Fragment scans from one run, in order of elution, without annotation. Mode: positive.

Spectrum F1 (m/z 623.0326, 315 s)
195.058; 69 | 309.931; 37 | 331.937; 50 | 351.944; 72 | 393.960; 176 | 413.964; 98 | 415.965; 87 | 455.979; 124 | 457.973; 50 | 475.987; 173 | 477.985; 285 | 478.979; 47 | 540.003; 833 | 541.005; 64 | 558.014; 258 | 623.033; 1000

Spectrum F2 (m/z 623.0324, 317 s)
195.059; 105 | 289.927; 47 | 331.941; 81 | 333.936; 47 | 351.946; 47 | 353.943; 63 | 393.962; 140 | 395.958; 49 | 413.968; 79 | 415.962; 114 | 455.980; 157 | 475.988; 218 | 477.984; 334 | 540.003; 850 | 541.008; 113 | 558.014; 260 | 623.032; 1000

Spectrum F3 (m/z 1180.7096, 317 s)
182.085; 13 | 195.061; 11 | 337.020; 11 | 388.210; 11 | 437.196; 9 | 477.297; 12 | 542.332; 9 | 576.369; 15 | 577.375; 16 | 580.357; 8 | 665.435; 9 | 704.398; 10 | 759.454; 9 | 761.512; 16 | 1176.678; 15 | 1178.680; 10 | 1180.710; 1000

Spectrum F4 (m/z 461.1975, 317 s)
109.059; 34 | 124.898; 38 | 134.971; 43 | 142.087; 33 | 147.080; 46 | 150.094; 43 | 157.012; 46 | 175.072; 34 | 195.064; 31 | 231.099; 32 | 253.098; 38 | 259.075; 31 | 301.195; 34 | 305.119; 31 | 339.272; 49 | 459.323; 173 | 461.195; 1000

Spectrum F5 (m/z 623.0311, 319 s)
195.059; 163 | 287.926; 42 | 331.938; 83 | 351.947; 77 | 393.960; 183 | 413.966; 65 | 415.962; 102 | 455.980; 109 | 461.199; 55 | 475.987; 188 | 477.982; 241 | 540.003; 825 | 541.007; 133 | 558.015; 328 | 623.033; 1000

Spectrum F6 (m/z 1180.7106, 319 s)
184.045; 32 | 195.058; 30 | 296.189; 15 | 477.283; 15 | 605.364; 15 | 648.437; 16 | 870.985; 15 | 1058.620; 18 | 1176.702; 24 | 1177.687; 32 | 1178.740; 18 | 1180.709; 1000

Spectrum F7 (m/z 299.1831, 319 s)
91.007; 141 | 105.027; 227 | 107.041; 264 | 119.044; 428 | 143.049; 126 | 145.065; 1000 | 155.051; 100 | 159.083; 195 | 163.079; 272 | 169.068; 544 | 183.087; 191 | 191.079; 284 | 197.104; 347 | 211.121; 130 | 225.140; 673 | 226.141; 166 | 253.173; 250 | 299.182; 503

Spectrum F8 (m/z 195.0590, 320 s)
83.011; 54 | 110.028; 208 | 123.002; 130 | 138.029; 1000 | 139.032; 58 | 195.059; 292

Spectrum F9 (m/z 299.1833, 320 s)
105.025; 275 | 107.040; 169 | 119.044; 528 | 131.047; 229 | 134.966; 106 | 145.065; 1000 | 147.080; 96 | 157.068; 106 | 159.084; 108 | 163.078; 203 | 169.069; 594 | 183.086; 134 | 191.077; 343 | 197.104; 292 | 225.139; 717 | 226.144; 109 | 253.173; 199 | 299.183; 280

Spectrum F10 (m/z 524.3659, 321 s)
124.959; 47 | 184.044; 1000 | 185.047; 76 | 195.059; 65 | 437.195; 104

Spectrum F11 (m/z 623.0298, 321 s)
195.060; 80 | 289.923; 55 | 290.912; 45 | 321.166; 77 | 331.941; 96 | 351.947; 93 | 393.962; 159 | 413.966; 124 | 415.962; 168 | 455.979; 160 | 457.974; 50 | 475.986; 183 | 477.984; 342 | 540.003; 887 | 541.005; 97 | 558.014; 292 | 559.020; 65 | 623.032; 1000

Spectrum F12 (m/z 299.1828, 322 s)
93.023; 106 | 105.027; 285 | 107.042; 236 | 119.044; 648 | 131.046; 190 | 145.065; 1000 | 146.068; 160 | 147.080; 106 | 157.067; 138 | 159.083; 153 | 163.079; 203 | 169.069; 619 | 183.086; 172 | 191.077; 406 | 197.104; 337 | 225.139; 825 | 253.172; 294 | 299.183; 431

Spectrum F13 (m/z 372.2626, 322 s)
72.027; 57 | 73.973; 140 | 81.021; 102 | 85.053; 112 | 87.990; 323 | 95.039; 97 | 95.999; 82 | 109.056; 56 | 115.993; 352 | 116.993; 54 | 128.914; 76 | 134.006; 1000 | 135.004; 73 | 195.059; 123 | 256.245; 73

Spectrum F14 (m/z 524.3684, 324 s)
104.063; 228 | 124.960; 53 | 184.043; 1000 | 185.046; 60 | 506.356; 42 | 524.367; 180

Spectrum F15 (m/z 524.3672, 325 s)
86.048; 44 | 104.063; 242 | 124.960; 68 | 184.044; 1000 | 185.047; 60 | 341.290; 43 | 524.366; 170

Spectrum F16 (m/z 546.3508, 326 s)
86.047; 123 | 104.062; 239 | 134.965; 134 | 146.946; 216 | 174.023; 166 | 195.059; 235 | 269.093; 55 | 341.290; 268 | 461.195; 46 | 462.196; 40 | 463.213; 216 | 464.213; 105 | 487.276; 1000 | 488.219; 43 | 488.277; 210 | 489.281; 61 | 546.352; 180

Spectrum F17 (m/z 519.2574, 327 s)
104.064; 59 | 163.009; 38 | 184.043; 237 | 195.059; 45 | 437.194; 116 | 517.367; 755 | 519.256; 1000

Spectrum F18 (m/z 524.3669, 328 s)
86.049; 60 | 104.063; 176 | 124.959; 81 | 134.965; 50 | 184.043; 1000 | 185.045; 84 | 341.290; 43 | 437.197; 74 | 521.261; 43 | 524.366; 117

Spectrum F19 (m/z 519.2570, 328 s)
104.062; 37 | 184.042; 157 | 195.060; 45 | 437.196; 119 | 438.207; 55 | 475.212; 38 | 517.367; 841 | 519.259; 1000

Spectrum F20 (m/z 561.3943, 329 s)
80.986; 62 | 128.913; 68 | 134.967; 83 | 160.042; 86 | 163.012; 46 | 184.045; 72 | 195.058; 153 | 263.108; 64 | 391.230; 47 | 463.215; 58 | 519.256; 297 | 520.258; 118 | 558.320; 62 | 561.394; 1000

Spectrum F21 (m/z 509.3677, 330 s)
134.966; 12 | 147.082; 9 | 160.043; 15 | 178.059; 8 | 180.076; 8 | 195.059; 108 | 196.063; 17 | 309.114; 9 | 337.255; 8 | 341.294; 11 | 359.203; 8 | 475.263; 15 | 507.314; 25 | 509.367; 1000

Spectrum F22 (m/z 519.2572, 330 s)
104.061; 23 | 160.042; 60 | 160.986; 12 | 161.045; 37 | 163.006; 11 | 184.043; 104 | 186.964; 21 | 195.059; 34 | 228.950; 11 | 437.197; 72 | 438.202; 20 | 459.233; 12 | 463.218; 17 | 475.205; 36 | 476.206; 15 | 517.271; 13 | 517.367; 224 | 519.258; 1000

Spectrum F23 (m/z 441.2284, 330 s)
104.948; 130 | 120.947; 170 | 133.061; 132 | 140.070; 126 | 141.070; 161 | 176.962; 583 | 195.059; 625 | 263.181; 187 | 292.125; 126 | 306.259; 140 | 438.199; 170 | 439.202; 226 | 439.244; 153 | 441.232; 1000

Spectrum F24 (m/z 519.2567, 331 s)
86.047; 8 | 134.965; 8 | 160.042; 13 | 160.986; 10 | 163.008; 8 | 176.037; 6 | 184.042; 25 | 186.965; 7 | 195.060; 20 | 364.165; 7 | 437.192; 50 | 438.203; 15 | 459.244; 9 | 463.196; 7 | 516.364; 7 | 517.257; 6 | 517.368; 106 | 519.257; 1000

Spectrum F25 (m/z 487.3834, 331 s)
160.042; 1000 | 161.045; 114 | 177.070; 80

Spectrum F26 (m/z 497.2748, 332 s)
80.982; 25 | 104.947; 15 | 134.965; 14 | 160.046; 22 | 177.077; 14 | 184.040; 25 | 188.046; 15 | 195.059; 79 | 199.028; 18 | 202.062; 15 | 212.136; 15 | 385.154; 22 | 437.186; 20 | 441.209; 232 | 442.209; 72 | 494.313; 25 | 495.287; 27 | 497.275; 1000

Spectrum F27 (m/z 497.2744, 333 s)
107.040; 15 | 128.910; 16 | 134.961; 20 | 160.044; 24 | 160.982; 15 | 184.040; 23 | 195.063; 56 | 196.062; 17 | 350.668; 15 | 385.146; 17 | 437.196; 20 | 439.193; 15 | 441.208; 249 | 442.210; 86 | 494.308; 41 | 495.322; 33 | 497.274; 1000

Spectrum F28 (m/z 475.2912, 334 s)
174.981; 43 | 195.058; 55 | 251.024; 660 | 252.029; 126 | 307.093; 1000 | 308.096; 120 | 363.160; 718 | 364.163; 199 | 419.227; 55 | 473.338; 237

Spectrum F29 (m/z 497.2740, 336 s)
104.949; 76 | 195.056; 270 | 309.100; 52 | 441.205; 239 | 442.209; 68 | 494.305; 47 | 495.195; 55 | 495.250; 46 | 495.315; 51 | 497.272; 1000

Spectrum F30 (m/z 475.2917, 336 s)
134.967; 70 | 148.980; 59 | 176.035; 66 | 195.059; 136 | 251.023; 777 | 252.030; 115 | 307.094; 1000 | 308.094; 198 | 363.161; 795 | 364.167; 224 | 419.227; 92 | 473.340; 476

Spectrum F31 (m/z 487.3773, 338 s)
160.042; 1000 | 160.985; 54 | 161.044; 174 | 177.073; 65 | 195.059; 224 | 470.352; 47

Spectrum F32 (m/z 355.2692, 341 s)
81.022; 96 | 95.040; 217 | 104.949; 70 | 107.042; 80 | 109.058; 126 | 110.060; 65 | 123.077; 64 | 133.063; 89 | 135.080; 66 | 149.097; 65 | 151.111; 65 | 160.987; 78 | 161.097; 102 | 163.004; 131 | 177.133; 62 | 245.206; 71 | 263.216; 158 | 355.268; 1000

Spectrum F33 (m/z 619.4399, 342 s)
104.949; 81 | 186.964; 66 | 195.059; 478 | 268.977; 64 | 289.922; 66 | 290.909; 73 | 331.937; 105 | 351.944; 108 | 393.959; 177 | 413.966; 154 | 415.962; 70 | 455.980; 167 | 475.987; 231 | 477.982; 363 | 540.003; 853 | 541.004; 106 | 558.012; 343 | 619.440; 1000

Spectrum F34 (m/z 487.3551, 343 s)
104.951; 7 | 109.057; 8 | 134.964; 24 | 160.041; 114 | 160.983; 9 | 161.048; 16 | 165.060; 6 | 168.044; 7 | 195.059; 9 | 305.146; 6 | 313.054; 6 | 323.182; 19 | 485.306; 8 | 487.355; 1000

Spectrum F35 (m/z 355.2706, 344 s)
72.029; 154 | 73.032; 47 | 81.020; 79 | 90.044; 103 | 95.041; 60 | 104.947; 42 | 123.076; 49 | 134.963; 32 | 135.080; 29 | 160.982; 40 | 186.967; 32 | 195.061; 44 | 263.218; 47 | 307.248; 70 | 308.250; 293 | 352.308; 41 | 353.314; 113 | 355.268; 1000

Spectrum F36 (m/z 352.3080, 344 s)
67.000; 58 | 70.013; 74 | 72.029; 460 | 73.033; 63 | 79.004; 60 | 81.020; 151 | 90.044; 438 | 95.039; 113 | 104.949; 441 | 109.058; 178 | 121.062; 61 | 133.061; 80 | 161.100; 59 | 186.965; 66 | 307.246; 1000 | 308.249; 260 | 350.271; 60 | 352.308; 405

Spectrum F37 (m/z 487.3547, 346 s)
104.947; 39 | 144.049; 27 | 160.042; 110 | 160.985; 20 | 161.043; 30 | 177.020; 25 | 184.859; 22 | 194.050; 26 | 195.058; 70 | 363.165; 23 | 468.331; 21 | 485.107; 26 | 485.189; 29 | 485.273; 22 | 487.356; 1000

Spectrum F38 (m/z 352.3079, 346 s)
72.029; 507 | 81.020; 335 | 83.038; 61 | 90.044; 433 | 93.022; 80 | 95.039; 223 | 104.948; 320 | 109.058; 89 | 121.061; 65 | 123.074; 90 | 137.092; 51 | 147.082; 57 | 163.006; 49 | 186.966; 121 | 307.247; 1000 | 308.251; 287 | 350.275; 62 | 352.306; 366

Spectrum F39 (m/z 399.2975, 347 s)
109.058; 34 | 134.003; 44 | 156.954; 33 | 195.059; 50 | 254.943; 32 | 307.252; 104 | 358.155; 34 | 399.297; 1000

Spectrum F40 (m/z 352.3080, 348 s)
72.029; 451 | 81.020; 270 | 90.043; 378 | 95.039; 230 | 104.947; 471 | 107.041; 48 | 109.057; 146 | 121.066; 50 | 123.076; 92 | 135.079; 49 | 147.080; 48 | 149.096; 42 | 186.966; 155 | 195.059; 77 | 307.246; 1000 | 308.251; 318 | 350.270; 63 | 352.308; 317

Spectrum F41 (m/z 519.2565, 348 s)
95.997; 18 | 104.948; 15 | 156.949; 17 | 160.042; 280 | 161.044; 76 | 163.006; 39 | 164.035; 21 | 184.041; 54 | 186.963; 16 | 195.062; 27 | 377.256; 43 | 378.255; 19 | 498.407; 25 | 517.352; 22 | 519.258; 1000

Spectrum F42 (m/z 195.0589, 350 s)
83.011; 63 | 110.028; 231 | 123.002; 142 | 138.028; 1000 | 139.032; 52 | 195.059; 274

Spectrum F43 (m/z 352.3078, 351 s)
72.028; 240 | 81.020; 120 | 90.044; 298 | 95.040; 76 | 104.947; 1000 | 109.057; 51 | 121.059; 103 | 151.115; 51 | 161.097; 48 | 186.968; 245 | 195.060; 129 | 195.104; 47 | 293.115; 61 | 294.089; 57 | 307.247; 723 | 308.250; 168 | 350.269; 115 | 352.310; 282

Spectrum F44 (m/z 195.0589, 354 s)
83.011; 65 | 110.028; 223 | 123.002; 129 | 138.029; 1000 | 139.031; 58 | 195.059; 285

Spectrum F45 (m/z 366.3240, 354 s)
81.020; 103 | 95.040; 67 | 109.057; 44 | 307.247; 1000 | 308.250; 215 | 366.324; 153

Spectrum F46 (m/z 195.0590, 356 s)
83.011; 59 | 110.028; 220 | 123.002; 121 | 138.029; 1000 | 139.032; 62 | 195.059; 268

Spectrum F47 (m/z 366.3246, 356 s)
81.020; 80 | 95.038; 118 | 307.247; 1000 | 308.251; 277 | 366.325; 161

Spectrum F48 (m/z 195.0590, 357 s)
83.012; 67 | 110.028; 246 | 123.002; 135 | 138.029; 1000 | 139.031; 55 | 195.059; 306

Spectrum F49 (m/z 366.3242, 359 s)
81.020; 78 | 95.040; 54 | 109.058; 55 | 147.081; 57 | 307.247; 1000 | 308.249; 277 | 366.325; 131

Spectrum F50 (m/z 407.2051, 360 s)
104.946; 100 | 325.197; 1000 | 326.201; 211 | 327.201; 41

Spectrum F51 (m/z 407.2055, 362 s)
104.947; 138 | 124.000; 40 | 150.055; 45 | 160.985; 115 | 162.963; 89 | 162.999; 48 | 184.858; 52 | 195.059; 97 | 323.166; 46 | 325.197; 1000 | 326.201; 230 | 327.203; 61 | 405.332; 56

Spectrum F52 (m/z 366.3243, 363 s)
81.024; 49 | 95.039; 109 | 109.058; 64 | 120.948; 67 | 173.097; 48 | 307.246; 1000 | 308.251; 196 | 309.252; 52 | 366.326; 174

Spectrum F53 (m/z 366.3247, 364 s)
81.021; 53 | 95.040; 53 | 96.045; 48 | 104.946; 51 | 120.945; 69 | 133.063; 44 | 134.967; 51 | 195.058; 120 | 307.247; 1000 | 308.248; 170 | 309.251; 52 | 364.143; 76

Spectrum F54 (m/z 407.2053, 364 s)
104.948; 61 | 160.983; 149 | 184.858; 50 | 185.857; 44 | 195.057; 73 | 325.196; 1000 | 326.201; 392

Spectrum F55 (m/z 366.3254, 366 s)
79.007; 55 | 81.020; 70 | 95.040; 115 | 98.998; 66 | 120.947; 186 | 123.079; 46 | 195.059; 52 | 307.246; 1000 | 308.247; 169 | 364.139; 65 | 366.325; 130

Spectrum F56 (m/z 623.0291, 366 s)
195.058; 157 | 218.056; 155 | 304.154; 131 | 325.196; 129 | 331.939; 93 | 350.162; 227 | 368.174; 174 | 393.963; 119 | 413.968; 103 | 415.963; 115 | 455.978; 128 | 475.987; 225 | 477.982; 325 | 540.002; 895 | 541.005; 87 | 558.015; 240 | 621.403; 74 | 623.032; 1000

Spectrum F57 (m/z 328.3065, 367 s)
72.028; 99 | 90.044; 175 | 184.860; 78 | 283.245; 1000 | 284.248; 204 | 328.308; 123

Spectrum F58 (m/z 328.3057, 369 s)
72.029; 132 | 90.044; 135 | 283.245; 1000 | 284.248; 210 | 328.306; 76

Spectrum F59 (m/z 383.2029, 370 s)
104.948; 122 | 134.965; 99 | 166.052; 41 | 184.859; 104 | 195.058; 146 | 209.050; 47 | 301.195; 1000 | 302.201; 99

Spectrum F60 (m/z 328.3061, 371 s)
72.029; 187 | 90.044; 76 | 184.858; 42 | 283.245; 1000 | 284.247; 210 | 328.306; 133

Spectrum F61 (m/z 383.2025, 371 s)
104.948; 80 | 123.005; 58 | 134.965; 105 | 184.857; 109 | 195.058; 115 | 301.194; 1000 | 302.194; 189 | 327.209; 41 | 381.170; 44

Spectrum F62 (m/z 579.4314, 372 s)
184.859; 45 | 195.059; 91 | 301.195; 1000 | 302.198; 142 | 327.212; 49 | 577.332; 49 | 577.381; 48 | 577.420; 54

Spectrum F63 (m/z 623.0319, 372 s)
195.060; 80 | 289.926; 74 | 331.938; 109 | 349.949; 65 | 351.947; 67 | 393.960; 186 | 413.962; 92 | 415.961; 193 | 455.980; 80 | 457.975; 90 | 475.990; 141 | 477.983; 292 | 478.980; 87 | 540.001; 801 | 541.002; 93 | 542.001; 64 | 558.016; 340 | 623.032; 1000

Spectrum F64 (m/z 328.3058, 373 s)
72.029; 153 | 90.043; 106 | 283.244; 1000 | 284.247; 164 | 328.306; 90

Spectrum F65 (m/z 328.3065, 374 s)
72.029; 137 | 90.043; 168 | 184.860; 58 | 283.244; 1000 | 284.248; 210 | 328.306; 112

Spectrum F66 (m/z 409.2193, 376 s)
95.999; 59 | 104.948; 124 | 133.039; 62 | 160.985; 121 | 184.860; 129 | 250.155; 52 | 325.187; 53 | 327.211; 1000 | 328.215; 227 | 407.186; 80

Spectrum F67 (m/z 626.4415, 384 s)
195.058; 46 | 308.187; 73 | 326.198; 36 | 352.177; 40 | 580.435; 849 | 581.437; 301 | 582.438; 84 | 623.032; 162 | 624.034; 56 | 626.442; 1000

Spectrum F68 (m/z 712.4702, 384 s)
147.051; 17 | 184.856; 19 | 195.059; 29 | 629.378; 61 | 631.399; 14 | 668.467; 37 | 669.486; 43 | 670.413; 47 | 671.415; 13 | 709.523; 19 | 710.469; 18 | 712.472; 1000

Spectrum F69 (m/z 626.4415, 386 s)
160.039; 53 | 195.058; 178 | 308.187; 103 | 324.174; 55 | 352.178; 69 | 353.177; 44 | 355.058; 60 | 413.961; 55 | 541.003; 60 | 580.436; 755 | 581.438; 335 | 582.441; 115 | 582.480; 48 | 623.031; 647 | 623.390; 71 | 624.025; 147 | 624.461; 50 | 626.444; 1000

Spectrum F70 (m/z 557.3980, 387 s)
145.028; 1000 | 146.032; 141 | 171.048; 64 | 184.859; 79 | 195.060; 324 | 242.824; 51 | 277.139; 105 | 519.254; 63 | 555.388; 45

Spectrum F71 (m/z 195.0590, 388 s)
83.011; 63 | 108.997; 42 | 110.028; 241 | 123.003; 120 | 138.028; 1000 | 139.032; 57 | 195.059; 286

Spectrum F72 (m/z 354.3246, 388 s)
72.029; 144 | 90.044; 143 | 95.998; 438 | 107.042; 49 | 121.059; 74 | 138.028; 121 | 163.006; 136 | 184.859; 265 | 195.058; 341 | 196.060; 75 | 307.239; 78 | 309.261; 1000 | 310.262; 259 | 311.266; 53 | 340.342; 48 | 354.325; 194

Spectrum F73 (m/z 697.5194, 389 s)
84.030; 87 | 195.059; 92 | 346.774; 25 | 440.247; 29 | 568.435; 55 | 569.443; 29 | 634.482; 54 | 635.486; 40 | 650.477; 27 | 652.492; 28 | 653.499; 38 | 679.507; 440 | 680.504; 242 | 681.499; 67 | 694.476; 41 | 695.442; 32 | 695.495; 62 | 697.518; 1000

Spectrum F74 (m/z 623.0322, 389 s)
184.861; 65 | 195.058; 65 | 289.925; 74 | 296.187; 40 | 331.938; 105 | 393.957; 164 | 413.963; 76 | 415.964; 52 | 455.984; 127 | 475.987; 109 | 477.984; 341 | 539.999; 735 | 541.008; 91 | 558.013; 181 | 559.021; 42 | 580.437; 154 | 621.430; 40 | 623.033; 1000

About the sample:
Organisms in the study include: Paenibacillus peoriae KCTC 3763, Pseudomonas fluorescens
Instrument: impact HD
Study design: Bacterial strains (Paenibacillus peoriae, Pseudomonas fluorescens and an unknown Paenibacillus) were grown on ground coffee and sampled over a time course of 0 to 7 days. Coffee without inoculum serves as a matrix control.
Time: day 1
Material: ground coffee culture extract
Extract: 50% methanol in water
Project: Paenibacillus and Pseudomonas | coffee culture | MS POS
